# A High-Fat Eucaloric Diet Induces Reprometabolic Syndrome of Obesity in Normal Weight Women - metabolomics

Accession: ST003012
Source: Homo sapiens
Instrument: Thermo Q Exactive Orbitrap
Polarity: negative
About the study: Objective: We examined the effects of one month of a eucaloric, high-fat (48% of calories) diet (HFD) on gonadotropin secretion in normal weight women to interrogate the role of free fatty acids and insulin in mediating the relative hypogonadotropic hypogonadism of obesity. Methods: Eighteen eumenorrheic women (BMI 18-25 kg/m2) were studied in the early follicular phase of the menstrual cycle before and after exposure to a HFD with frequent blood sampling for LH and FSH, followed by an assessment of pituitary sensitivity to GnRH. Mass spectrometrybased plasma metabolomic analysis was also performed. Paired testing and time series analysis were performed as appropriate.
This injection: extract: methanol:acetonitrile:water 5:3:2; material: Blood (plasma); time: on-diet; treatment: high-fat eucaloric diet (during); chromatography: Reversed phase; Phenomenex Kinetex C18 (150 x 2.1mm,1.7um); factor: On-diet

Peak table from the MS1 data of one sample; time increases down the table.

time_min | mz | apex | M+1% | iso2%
1.68 | 504.895 | 4.9e4 | - | -
1.68 | 422.892 | 4.7e4 | - | -
1.68 | 476.863 | 4.1e4 | - | -
1.68 | 432.894 | 4.1e4 | - | -
1.68 | 484.850 | 3.6e4 | - | -
1.68 | 436.907 | 3.6e4 | - | -
1.68 | 408.915 | 3.3e4 | - | -
1.68 | 544.850 | 3.0e4 | - | -
1.68 | 340.928 | 2.8e4 | - | -
1.68 | 476.901 | 2.7e4 | - | -
1.68 | 462.885 | 2.6e4 | - | -
1.68 | 558.867 | 2.6e4 | - | -
1.68 | 498.866 | 1.8e4 | - | -
1.68 | 137.995 | 1.6e4 | - | -
1.68 | 324.914 | 1.1e5 | - | -
1.68 | 378.886 | 8.2e4 | - | -
1.68 | 250.955 | 7.8e4 | - | -
1.68 | 158.969 | 7.7e4 | - | -
1.68 | 364.907 | 6.8e4 | - | -
1.68 | 129.962 | 5.0e4 | - | -
1.68 | 408.876 | 4.3e4 | - | -
1.68 | 318.943 | 4.0e4 | - | -
1.68 | 490.879 | 3.8e4 | - | -
1.68 | 402.905 | 3.5e4 | - | -
1.68 | 448.868 | 3.4e4 | - | -
1.68 | 296.921 | 3.4e4 | - | -
1.68 | 446.874 | 3.4e4 | - | -
1.68 | 394.899 | 3.3e4 | - | -
1.68 | 394.860 | 3.2e4 | - | -
1.68 | 326.912 | 2.7e4 | - | -
1.68 | 358.923 | 2.5e4 | - | -
1.68 | 514.840 | 2.5e4 | - | -
1.68 | 198.941 | 1.9e4 | - | -
1.68 | 430.878 | 1.9e4 | - | -
1.69 | 196.946 | 1.8e5 | - | -
1.69 | 114.979 | 1.3e5 | - | -
1.69 | 310.898 | 9.9e4 | - | -
1.69 | 226.936 | 9.4e4 | - | -
1.69 | 182.967 | 6.5e4 | - | -
1.69 | 364.870 | 5.7e4 | - | -
1.69 | 500.824 | 3.3e4 | - | -
1.69 | 344.907 | 3.0e4 | - | -
1.69 | 380.883 | 2.6e4 | - | -
1.69 | 462.848 | 2.6e4 | - | -
1.69 | 130.963 | 2.5e4 | - | -
1.69 | 278.930 | 2.1e4 | - | -
1.69 | 530.834 | 1.7e4 | - | -
1.70 | 280.909 | 1.4e5 | - | -
1.70 | 264.935 | 1.1e5 | - | -
1.70 | 218.963 | 1.1e5 | - | -
1.70 | 266.929 | 9.0e4 | - | -
1.70 | 336.875 | 8.5e4 | - | -
1.70 | 296.883 | 7.8e4 | - | -
1.70 | 350.891 | 7.8e4 | - | -
1.70 | 334.917 | 7.7e4 | - | -
1.70 | 229.060 | 5.9e4 | - | -
1.70 | 348.896 | 5.7e4 | - | -
1.70 | 332.901 | 5.1e4 | - | -
1.70 | 183.138 | 4.6e4 | - | -
1.70 | 418.879 | 4.4e4 | - | -
1.70 | 404.863 | 4.2e4 | - | -
1.70 | 282.903 | 3.8e4 | - | -
1.70 | 434.853 | 3.7e4 | - | -
1.70 | 486.809 | 3.5e4 | - | -
1.70 | 420.837 | 3.4e4 | - | -
1.70 | 416.863 | 3.3e4 | - | -
1.70 | 418.821 | 3.2e4 | - | -
1.70 | 366.865 | 3.0e4 | - | -
1.70 | 352.849 | 2.9e4 | - | -
1.70 | 129.975 | 2.0e4 | - | -
1.70 | 306.834 | 1.6e4 | - | -
1.70 | 130.957 | 1.8e5 | - | -
1.70 | 144.953 | 1.7e5 | - | -
1.70 | 250.898 | 1.6e5 | - | -
1.70 | 192.957 | 1.5e5 | - | -
1.70 | 252.914 | 1.2e5 | - | -
1.70 | 318.886 | 1.1e5 | - | -
1.70 | 236.940 | 1.0e5 | - | -
1.70 | 320.901 | 9.6e4 | - | -
1.70 | 212.921 | 9.5e4 | - | -
1.70 | 334.860 | 8.3e4 | - | -
1.70 | 268.888 | 7.7e4 | - | -
1.70 | 266.872 | 7.4e4 | - | -
1.70 | 264.914 | 5.7e4 | - | -
1.70 | 118.929 | 5.2e4 | - | -
1.70 | 200.889 | 5.1e4 | - | -
1.70 | 402.847 | 5.0e4 | - | -
1.70 | 348.875 | 4.9e4 | - | -
1.70 | 262.904 | 4.5e4 | - | -
1.70 | 304.928 | 4.2e4 | - | -
1.70 | 470.835 | 4.0e4 | - | -
1.70 | 386.873 | 3.4e4 | - | -
1.70 | 280.888 | 3.3e4 | - | -
1.70 | 330.891 | 3.2e4 | - | -
1.70 | 400.889 | 3.0e4 | - | -
1.70 | 143.969 | 2.9e4 | - | -
1.70 | 179.941 | 2.8e4 | - | -
1.70 | 346.865 | 2.7e4 | - | -
1.70 | 388.889 | 2.4e4 | - | -
1.70 | 276.919 | 2.3e4 | - | -
